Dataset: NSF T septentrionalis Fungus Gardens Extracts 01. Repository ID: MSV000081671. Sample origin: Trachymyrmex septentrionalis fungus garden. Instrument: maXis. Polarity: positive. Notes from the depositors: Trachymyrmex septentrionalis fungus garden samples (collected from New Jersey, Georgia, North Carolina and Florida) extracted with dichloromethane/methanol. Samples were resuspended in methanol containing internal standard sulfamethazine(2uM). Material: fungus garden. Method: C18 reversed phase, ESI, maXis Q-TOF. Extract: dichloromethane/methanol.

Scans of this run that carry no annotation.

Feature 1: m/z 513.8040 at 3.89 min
'296.053' '999', '324.036' '959', '319.127' '919', '275.140' '887', '179.035' '879', '243.117' '751', '284.129' '711', '360.828' '639', '405.711' '639', '249.077' '631', '395.152' '599', '470.490' '592', '363.081' '583', '364.979' '583', '252.064' '559', '394.992' '559', '263.118' '551', '264.985' '551', '294.932' '551', '391.206' '551', '317.059' '543', '366.148' '543', '327.173' '527', '453.241' '527', '372.964' '519', '428.921' '503', '261.125' '480', '436.225' '472'

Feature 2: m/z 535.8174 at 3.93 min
'358.152' '999', '492.248' '954', '343.033' '945', '392.030' '890', '279.038' '881', '217.081' '872', '298.854' '854', '478.313' '818', '416.235' '800', '493.307' '800', '465.054' '790', '513.275' '736', '327.205' '726', '349.181' '726', '283.105' '717', '406.073' '717', '428.910' '717', '449.184' '708', '208.114' '690', '376.064' '654', '397.249' '627', '417.195' '627', '499.271' '572'

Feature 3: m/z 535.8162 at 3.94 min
'221.133' '999', '322.058' '685', '210.117' '570', '250.961' '495', '514.272' '469', '349.146' '429', '497.233' '424', '391.183' '416', '412.782' '371', '174.068' '349', '523.278' '340', '524.087' '340', '385.175' '318', '410.012' '318', '525.303' '314', '303.132' '309', '434.172' '309', '515.232' '309', '495.288' '296', '435.221' '292', '397.024' '283', '267.086' '278', '431.104' '270', '371.822' '265', '474.281' '265'

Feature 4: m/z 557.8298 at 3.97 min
'329.002' '999', '378.408' '999', '421.041' '899', '177.120' '854', '469.181' '786', '521.949' '770', '519.074' '740', '482.845' '686', '237.135' '640', '533.159' '640', '212.891' '625', '555.403' '625', '446.984' '610', '552.288' '610', '218.923' '587', '417.445' '557', '368.873' '541', '436.967' '518', '426.910' '511', '328.658' '503', '419.069' '503', '453.919' '503'

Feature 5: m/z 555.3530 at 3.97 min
'507.293' '999', '391.000' '991', '442.389' '941', '424.473' '933', '396.138' '784', '183.063' '768', '436.913' '743', '354.833' '719', '393.216' '719', '292.177' '710', '538.063' '685', '486.286' '677', '219.137' '611', '300.057' '611', '446.988' '611', '487.232' '611', '410.049' '578', '532.009' '545', '311.086' '528', '349.181' '528', '275.109' '520', '395.002' '520', '472.094' '520', '553.294' '520', '243.118' '503', '287.145' '495', '343.900' '495', '504.045' '495'

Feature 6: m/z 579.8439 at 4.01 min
'535.738' '999', '569.307' '999', '322.234' '945', '199.120' '867', '199.098' '773', '330.028' '757', '452.670' '757', '562.168' '703', '543.349' '664', '264.013' '625', '454.974' '625', '490.003' '625', '331.171' '601', '416.208' '601', '221.133' '593', '287.159' '593', '559.080' '586', '263.988' '578', '502.164' '578', '499.017' '570', '436.284' '546', '185.046' '539', '298.168' '531', '577.343' '523'

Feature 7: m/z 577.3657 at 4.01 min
'500.120' '999', '355.089' '990', '547.232' '906', '480.478' '859', '210.118' '850', '464.894' '831', '570.448' '794', '223.141' '775', '209.095' '765', '407.070' '756', '502.158' '738', '520.217' '728', '337.202' '691', '376.969' '672', '354.090' '654', '221.134' '625', '375.202' '625', '442.015' '625', '463.247' '616', '518.347' '616', '257.158' '607', '435.199' '607', '199.110' '598', '347.166' '598', '530.165' '588', '218.117' '579', '458.952' '570', '464.155' '570'

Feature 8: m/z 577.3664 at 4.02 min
'388.187' '999', '447.296' '906', '356.085' '759', '233.153' '743', '401.156' '728', '423.247' '681', '422.855' '674', '294.053' '666', '489.831' '627', '377.121' '619', '438.123' '619', '177.107' '604', '533.155' '573', '332.019' '565', '182.961' '550', '558.175' '550', '427.025' '534', '444.842' '534', '359.061' '527', '415.245' '519', '215.080' '496', '318.760' '480', '439.126' '457', '517.852' '457', '221.136' '449', '463.214' '449', '459.007' '426', '385.035' '418'

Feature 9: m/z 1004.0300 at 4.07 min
'943.990' '999', '904.456' '176', '498.504' '153', '944.971' '151', '650.920' '140', '288.959' '133', '726.071' '129', '879.273' '126', '653.663' '120', '747.954' '117', '799.401' '116', '585.889' '107', '621.320' '107', '944.062' '99', '719.981' '97', '489.321' '93', '594.838' '93', '281.171' '87', '845.220' '86', '845.936' '86', '515.220' '84', '790.009' '83', '806.953' '80', '704.457' '77', '753.963' '77', '437.171' '76', '501.143' '76', '575.967' '76'

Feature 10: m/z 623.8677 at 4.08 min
'622.029' '999', '177.110' '170', '601.055' '139', '413.989' '136', '245.073' '127', '245.132' '120', '446.291' '120', '446.189' '117', '214.103' '115', '221.135' '113', '457.905' '109', '288.899' '108', '581.103' '105', '611.318' '101', '484.109' '97', '602.326' '96', '417.165' '92', '538.502' '92', '259.112' '91', '280.239' '91', '221.115' '89', '291.079' '89', '385.213' '89', '621.147' '89', '421.926' '87', '570.341' '87', '591.266' '87', '390.978' '86'

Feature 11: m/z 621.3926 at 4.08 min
'177.110' '999', '519.109' '685', '579.354' '666', '205.045' '623', '229.034' '590', '441.268' '495', '282.191' '476', '569.075' '461', '287.144' '457', '294.145' '457', '222.143' '452', '461.008' '419', '208.061' '414', '544.931' '400', '399.110' '371', '424.023' '371', '438.152' '366', '513.121' '366', '410.171' '361', '551.304' '361', '244.152' '352', '497.053' '352', '219.123' '338', '415.257' '333', '563.043' '328', '221.135' '323', '446.917' '323', '283.169' '319'

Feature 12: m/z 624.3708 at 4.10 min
'622.028' '999', '277.182' '124', '416.134' '114', '455.992' '98', '469.061' '95', '451.995' '94', '584.666' '86', '510.599' '84', '551.256' '83', '260.128' '82', '503.063' '80', '400.087' '78', '236.089' '77', '526.037' '77', '483.075' '75', '563.263' '72', '497.213' '70', '369.078' '69', '327.195' '66', '471.330' '66', '303.053' '64', '413.087' '64', '444.904' '64', '621.318' '64', '607.156' '63', '399.128' '62', '588.120' '62', '309.193' '61'

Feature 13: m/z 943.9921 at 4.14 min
'943.989' '999', '581.955' '134', '442.987' '110', '649.835' '99', '628.772' '88', '730.994' '86', '745.343' '86', '755.656' '85', '753.297' '82', '580.784' '81', '753.122' '80', '643.240' '78', '738.809' '75', '317.093' '72', '572.955' '71', '633.101' '71', '352.094' '70', '616.595' '69', '689.797' '69', '404.718' '68', '660.676' '66', '385.202' '65', '436.245' '64', '533.114' '64', '737.040' '64', '922.294' '63', '636.609' '62', '773.778' '62'

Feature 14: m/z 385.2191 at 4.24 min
'385.215' '999', '364.882' '141', '260.870' '127', '314.072' '127', '175.114' '122', '316.135' '121', '331.219' '121', '341.239' '118', '289.180' '108', '271.940' '105', '209.133' '102', '303.010' '99', '259.165' '96', '365.144' '96', '345.069' '93', '249.145' '84', '180.098' '83', '339.178' '71', '376.305' '61', '359.245' '55'

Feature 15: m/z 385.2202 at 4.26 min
'385.219' '999', '211.062' '205', '303.188' '201', '282.965' '195', '175.033' '183', '273.090' '179', '229.078' '170', '332.129' '165', '242.999' '164', '323.105' '162', '341.136' '156', '329.187' '154', '339.222' '144', '185.129' '134', '381.191' '130', '268.092' '124', '218.045' '112', '351.144' '112', '329.153' '106', '286.950' '99', '359.253' '97', '223.112' '95', '354.720' '95', '343.043' '53'

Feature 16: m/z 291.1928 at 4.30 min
'291.195' '999', '272.097' '160', '235.068' '141', '171.906' '134', '230.874' '129', '237.005' '98', '247.280' '49'

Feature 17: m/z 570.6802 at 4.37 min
'348.098' '999', '230.100' '948', '437.224' '940', '376.978' '814', '464.836' '789', '557.409' '772', '365.993' '764', '374.303' '764', '460.669' '739', '506.183' '739', '379.167' '713', '331.175' '696', '349.182' '696', '360.006' '680', '474.811' '680', '327.203' '646', '419.217' '638', '201.123' '630', '409.183' '630', '516.196' '630', '177.110' '621', '436.951' '613', '346.964' '596', '234.078' '579', '558.672' '571', '441.267' '562'

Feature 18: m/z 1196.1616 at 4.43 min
'275.161' '999', '943.997' '214', '276.162' '147', '910.528' '103', '861.886' '99', '996.102' '85', '990.239' '78', '866.227' '72', '1149.907' '71', '1070.055' '70', '324.083' '69', '970.820' '67', '811.137' '66', '949.573' '66', '622.036' '62', '866.169' '62', '1007.577' '61', '973.962' '57', '984.181' '57', '921.039' '56', '278.166' '55', '840.205' '55', '881.072' '55', '882.803' '54', '1090.239' '54', '1084.991' '53', '814.029' '51', '922.035' '51'

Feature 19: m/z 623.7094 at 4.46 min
'622.031' '999', '177.109' '263', '507.491' '167', '620.764' '150', '577.105' '139', '385.247' '137', '601.661' '137', '416.256' '136', '503.301' '133', '547.795' '130', '281.116' '127', '467.862' '127', '408.709' '123', '482.754' '121', '403.213' '116', '523.108' '116', '428.266' '113', '433.491' '111', '580.321' '110', '386.720' '107', '555.787' '107', '451.007' '104', '357.189' '103', '366.882' '100', '482.466' '100', '430.013' '99', '178.058' '96', '307.176' '93'

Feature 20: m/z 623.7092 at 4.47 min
'622.026' '999', '196.104' '159', '391.194' '133', '384.177' '121', '496.073' '120', '406.088' '119', '403.006' '110', '265.099' '108', '528.627' '105', '441.045' '103', '187.059' '101', '214.110' '100', '504.755' '99', '602.648' '99', '438.407' '96', '511.048' '94', '521.150' '94', '573.283' '90', '477.248' '85', '577.296' '83', '462.684' '80', '394.767' '79', '474.122' '79', '507.286' '79', '458.869' '78', '413.268' '76', '496.952' '76', '569.257' '76'

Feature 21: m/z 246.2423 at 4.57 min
'246.245' '999', '228.231' '194', '191.142' '114', '229.093' '64'

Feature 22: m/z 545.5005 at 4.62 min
'212.200' '999', '213.201' '235', '273.254' '124', '274.258' '37', '395.130' '26', '212.060' '24', '319.098' '22', '207.137' '20', '395.479' '20', '402.134' '20'

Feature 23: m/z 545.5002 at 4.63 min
'212.200' '999', '273.252' '332', '213.209' '200', '301.038' '94', '274.258' '93', '253.092' '90', '437.172' '89', '249.229' '86', '277.030' '75', '400.884' '72', '398.314' '71', '373.955' '69', '400.801' '69', '467.909' '61', '263.904' '60', '543.312' '59', '316.092' '58', '439.180' '58', '376.836' '55', '457.022' '54', '324.078' '54', '372.178' '54', '543.349' '50', '511.280' '49', '372.942' '49', '409.168' '47', '326.883' '46', '365.159' '44'

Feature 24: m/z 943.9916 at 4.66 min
'943.984' '999', '633.195' '173', '270.075' '166', '812.940' '155', '533.891' '143', '644.054' '141', '249.149' '140', '748.957' '136', '327.145' '133', '590.012' '133', '652.878' '128', '672.199' '128', '374.778' '126', '284.009' '125', '627.808' '125', '800.604' '123', '547.362' '122', '723.029' '122', '718.211' '120', '325.857' '115', '621.016' '113', '631.195' '113', '632.599' '110', '829.948' '107', '493.216' '105', '617.851' '105', '862.966' '105', '517.320' '104'

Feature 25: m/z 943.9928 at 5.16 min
'943.995' '999', '677.160' '136', '442.474' '99', '510.222' '99', '525.804' '87', '642.377' '85', '371.822' '84', '884.999' '82', '383.857' '77', '312.913' '74', '819.087' '73', '356.007' '68', '711.446' '67', '884.108' '67', '832.028' '65', '594.066' '64', '296.901' '63', '371.255' '63', '551.028' '61', '881.404' '61', '521.005' '58', '942.416' '57', '767.248' '56', '423.163' '52', '758.190' '51', '308.219' '50', '827.088' '50', '850.825' '50'

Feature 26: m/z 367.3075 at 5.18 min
'307.270' '999', '240.237' '239', '308.271' '179', '309.252' '130', '338.281' '106', '262.215' '96', '305.180' '93', '309.275' '92', '284.294' '90', '238.948' '89', '365.275' '85', '332.888' '83', '337.197' '79', '332.219' '73', '350.283' '65', '310.278' '59', '183.076' '55', '257.218' '54', '347.235' '43', '263.221' '41'

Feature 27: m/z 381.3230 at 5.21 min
'309.253' '999', '310.261' '304', '280.224' '133', '202.958' '126', '311.253' '112', '196.125' '108', '277.115' '101', '302.108' '101', '323.276' '80', '249.164' '79', '183.971' '78', '233.930' '77', '282.254' '76', '338.270' '75', '352.284' '66', '176.108' '64', '362.196' '64', '279.107' '59', '266.206' '56', '279.161' '55', '277.833' '52', '324.264' '51', '359.076' '49', '341.227' '48', '365.012' '48', '309.959' '42'

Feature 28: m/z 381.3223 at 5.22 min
'309.252' '999', '281.257' '175', '310.254' '104', '267.213' '98', '276.883' '98', '210.074' '94', '292.991' '94', '322.277' '90', '268.230' '84', '227.101' '76', '304.113' '72', '279.242' '68', '308.268' '61', '298.213' '58', '321.208' '54', '267.959' '49', '339.286' '38'

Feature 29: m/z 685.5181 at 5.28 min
'639.508' '999', '323.267' '699', '385.237' '649', '357.243' '584', '640.517' '347', '339.237' '305', '324.259' '221', '240.229' '215', '579.465' '215', '358.237' '188', '578.464' '164', '409.185' '155', '340.224' '149', '324.290' '147', '403.251' '145', '260.824' '144', '400.956' '142', '274.111' '135', '554.858' '134', '262.223' '122', '569.179' '111', '445.174' '107', '375.254' '106', '370.219' '102', '624.953' '99', '382.794' '97', '206.927' '96', '314.869' '96'

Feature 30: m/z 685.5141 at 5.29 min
'357.245' '999', '639.508' '600', '385.240' '548', '301.283' '416', '323.267' '334', '339.231' '316', '578.456' '280', '324.197' '250', '579.459' '191', '342.190' '155', '341.241' '147', '448.834' '147', '640.533' '145', '340.229' '144', '642.535' '141', '241.246' '129', '359.250' '124', '455.099' '120', '569.444' '117', '667.970' '116', '446.129' '110', '528.971' '109', '435.249' '101', '387.312' '100', '437.268' '100', '450.528' '94', '681.456' '90', '620.898' '89'

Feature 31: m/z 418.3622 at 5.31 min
'240.236' '999', '241.236' '128', '371.148' '126', '293.169' '124', '352.941' '118', '274.101' '116', '359.190' '105', '265.108' '94', '194.008' '81', '243.257' '81', '314.049' '79', '294.939' '44'

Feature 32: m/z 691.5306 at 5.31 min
'323.267' '999', '262.216' '331', '538.934' '137', '379.244' '124', '240.234' '118', '332.944' '118', '444.108' '118', '302.288' '113', '308.234' '107', '358.913' '101', '244.170' '100', '323.384' '94', '620.478' '93', '425.924' '90', '563.268' '90', '323.309' '83', '510.226' '81', '516.051' '78', '666.846' '78', '229.079' '76', '538.123' '73', '566.932' '73', '453.024' '71', '517.260' '71', '642.521' '70', '637.275' '68', '628.397' '63', '672.374' '61'

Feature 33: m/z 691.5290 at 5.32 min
'240.231' '999', '323.267' '348', '241.235' '308', '409.162' '184', '262.223' '164', '302.283' '159', '689.922' '149', '361.228' '145', '301.282' '140', '242.236' '136', '185.128' '128', '552.510' '125', '556.982' '125', '281.222' '115', '241.981' '114', '263.215' '112', '279.223' '110', '513.011' '109', '613.694' '109', '449.156' '103', '628.336' '102', '301.307' '101', '380.814' '101', '593.024' '101', '594.987' '101', '258.968' '97', '450.114' '90', '621.095' '90'

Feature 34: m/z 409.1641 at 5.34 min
'409.159' '999', '389.224' '141', '243.052' '122', '209.094' '112', '197.127' '92', '190.144' '87', '291.112' '87', '341.242' '86', '323.021' '81', '351.948' '81', '357.230' '80', '373.219' '69', '283.166' '67', '251.183' '53', '216.883' '44'

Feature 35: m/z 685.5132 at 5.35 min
'240.231' '999', '323.266' '564', '301.287' '519', '639.504' '505', '357.243' '471', '339.233' '411', '578.451' '341', '640.503' '311', '385.232' '281', '279.237' '275', '538.026' '273', '340.243' '222', '403.246' '219', '489.328' '217', '324.275' '211', '434.497' '209', '682.911' '207', '389.228' '200', '359.234' '194', '207.146' '192', '515.325' '181', '381.191' '177', '342.189' '173', '460.271' '170', '183.148' '164', '498.186' '160', '347.167' '155', '538.316' '151'

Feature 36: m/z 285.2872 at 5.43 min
'240.231' '999', '241.235' '143', '254.248' '106', '255.248' '47', '183.177' '40', '242.010' '27', '199.032' '25'

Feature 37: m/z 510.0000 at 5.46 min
'451.494' '999', '433.481' '886', '273.268' '619', '436.152' '619', '395.979' '600', '246.940' '583', '442.487' '535', '247.206' '529', '412.144' '518', '246.968' '505', '306.952' '488', '330.975' '488', '284.105' '476', '368.963' '476', '417.113' '470', '308.265' '452', '424.474' '452', '194.074' '440', '399.314' '440', '403.055' '440', '223.112' '434', '437.029' '434', '402.254' '422', '292.974' '416', '311.035' '410', '371.796' '410', '355.224' '380', '453.942' '380'

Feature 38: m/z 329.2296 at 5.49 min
'329.231' '999', '240.230' '269', '248.951' '154', '246.139' '127', '192.061' '126', '229.129' '118', '212.869' '112', '217.997' '111', '251.195' '108', '241.240' '102', '240.045' '98', '294.283' '95', '265.126' '86', '251.140' '83', '223.152' '75', '212.852' '74', '280.201' '41'

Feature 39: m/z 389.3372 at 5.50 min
'328.282' '999', '329.290' '353', '331.211' '116', '352.160' '116', '373.242' '114', '275.175' '110', '200.105' '103', '387.237' '101', '251.234' '94', '261.203' '94', '242.164' '91', '206.832' '76', '224.909' '76', '205.192' '72', '253.119' '72', '226.130' '71', '307.138' '67', '309.129' '65', '329.891' '37'

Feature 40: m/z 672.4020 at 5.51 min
'185.099' '999', '628.413' '605', '672.403' '277', '629.419' '258', '230.096' '168', '186.101' '146', '229.087' '117', '610.400' '108', '231.102' '74', '654.393' '70', '630.412' '55', '187.105' '52', '318.925' '44', '297.108' '38', '462.044' '37', '591.469' '37', '611.408' '36', '211.114' '35', '520.031' '34', '520.932' '33', '448.354' '32', '427.973' '32', '513.176' '31', '629.649' '31', '189.032' '31', '607.001' '30', '402.818' '30', '518.799' '30'

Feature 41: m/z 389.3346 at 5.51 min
'328.283' '999', '264.890' '102', '331.210' '102', '231.113' '101', '372.293' '99', '328.117' '96', '350.145' '94', '345.126' '92', '333.258' '91', '229.843' '88', '360.770' '82', '241.120' '81', '223.065' '76', '259.033' '75', '193.110' '67', '293.010' '62', '329.283' '59', '371.170' '57', '307.142' '54', '387.181' '44', '324.956' '32'

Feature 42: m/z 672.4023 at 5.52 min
'185.097' '999', '628.413' '634', '230.097' '365', '672.400' '343', '629.411' '330', '186.102' '308', '229.090' '222', '630.418' '76', '610.404' '68', '232.094' '53', '355.020' '48', '554.397' '48', '305.196' '47', '588.111' '47', '184.131' '41', '670.374' '41', '212.090' '39', '285.130' '39', '524.074' '38', '443.955' '37', '323.078' '36', '616.662' '36', '625.410' '36', '380.910' '35', '656.383' '35', '215.888' '34', '611.408' '34', '631.411' '34'

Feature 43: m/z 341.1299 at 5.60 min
'240.233' '999', '237.078' '145', '248.097' '143', '220.004' '123', '258.161' '116', '247.933' '97', '256.266' '82', '260.847' '60', '208.063' '46'

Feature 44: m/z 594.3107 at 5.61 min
'311.130' '999', '329.136' '166', '335.260' '137', '340.956' '124', '337.128' '104', '462.299' '95', '292.252' '90', '312.134' '90', '283.099' '88', '225.153' '87', '489.030' '86', '379.158' '85', '262.969' '83', '463.320' '83', '454.206' '79', '447.160' '75', '319.224' '72', '328.872' '72', '331.223' '68', '419.053' '65', '458.136' '65', '268.800' '64', '367.303' '62', '347.088' '51', '436.261' '49', '322.952' '47', '419.020' '44', '316.925' '42'

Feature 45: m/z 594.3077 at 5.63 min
'311.127' '999', '571.569' '204', '265.914' '150', '336.258' '147', '495.249' '128', '262.883' '127', '274.875' '125', '215.108' '122', '431.263' '122', '304.206' '121', '339.030' '121', '315.320' '109', '313.113' '102', '592.306' '95', '344.943' '87', '446.226' '87', '347.983' '85', '476.252' '83', '487.286' '83', '437.188' '82', '471.294' '76', '501.728' '74', '558.396' '74', '277.185' '73', '321.854' '71', '443.147' '67', '261.216' '64', '312.189' '64'

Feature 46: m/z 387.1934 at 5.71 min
'175.015' '999', '331.131' '759', '275.069' '370', '231.080' '198', '332.130' '136', '227.048' '106', '176.021' '68', '276.071' '47', '181.025' '35', '249.090' '34', '199.966' '34', '283.107' '32', '232.085' '31', '331.304' '28', '177.029' '26', '228.044' '25', '244.079' '21'

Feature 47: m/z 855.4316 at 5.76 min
'341.129' '999', '359.142' '919', '323.118' '443', '509.321' '158', '305.105' '131', '527.325' '127', '377.148' '115', '190.951' '103', '491.311' '101', '809.009' '97', '289.147' '86', '528.334' '81', '311.117' '81', '342.131' '80', '611.265' '77', '343.135' '73', '439.098' '65', '510.320' '64', '425.062' '64', '252.898' '60', '593.250' '58', '360.142' '56', '361.137' '52', '255.933' '49', '324.128' '47', '808.014' '46', '773.050' '44', '306.109' '43'

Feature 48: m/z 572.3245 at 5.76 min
'289.145' '999', '214.154' '219', '288.103' '205', '339.141' '149', '337.263' '146', '570.321' '144', '199.077' '141', '290.153' '133', '211.154' '109', '232.175' '107', '341.138' '104', '446.316' '93', '508.289' '93', '467.162' '90', '426.334' '87', '272.196' '80', '567.340' '78', '245.078' '75', '325.213' '67', '543.242' '67', '271.942' '43'

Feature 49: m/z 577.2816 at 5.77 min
'311.128' '999', '329.136' '110', '312.128' '109', '416.352' '45', '456.242' '43', '308.161' '38', '444.253' '37', '214.155' '35', '247.211' '32', '291.146' '32', '538.053' '30', '187.110' '29', '311.182' '28', '454.098' '28', '463.244' '27', '310.233' '26', '400.177' '26', '433.267' '26', '470.276' '26', '522.036' '25', '415.343' '25', '516.253' '25', '223.154' '24', '276.203' '24', '230.244' '23', '326.116' '21', '314.206' '20'

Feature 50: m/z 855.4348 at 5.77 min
'341.132' '999', '359.139' '736', '323.116' '534', '305.111' '200', '808.994' '175', '611.254' '167', '190.952' '163', '509.318' '153', '593.243' '151', '527.327' '140', '377.147' '114', '324.119' '113', '289.139' '105', '443.074' '105', '360.148' '103', '311.125' '97', '361.136' '95', '491.312' '93', '440.112' '83', '492.310' '83', '256.878' '82', '342.139' '75', '528.339' '75', '510.313' '66', '323.192' '64', '323.270' '61', '288.919' '59', '461.077' '55'

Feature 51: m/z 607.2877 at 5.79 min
'341.130' '999', '359.142' '635', '323.119' '360', '305.111' '280', '342.142' '171', '327.100' '136', '203.110' '135', '245.159' '122', '326.126' '113', '361.136' '112', '377.149' '101', '305.149' '99', '216.109' '92', '307.107' '87', '295.174' '86', '311.128' '78', '325.114' '78', '342.833' '78', '468.185' '77', '564.341' '70', '302.091' '69', '564.385' '69', '359.433' '66', '587.061' '63', '321.125' '48', '358.154' '46', '361.191' '45', '420.188' '40'
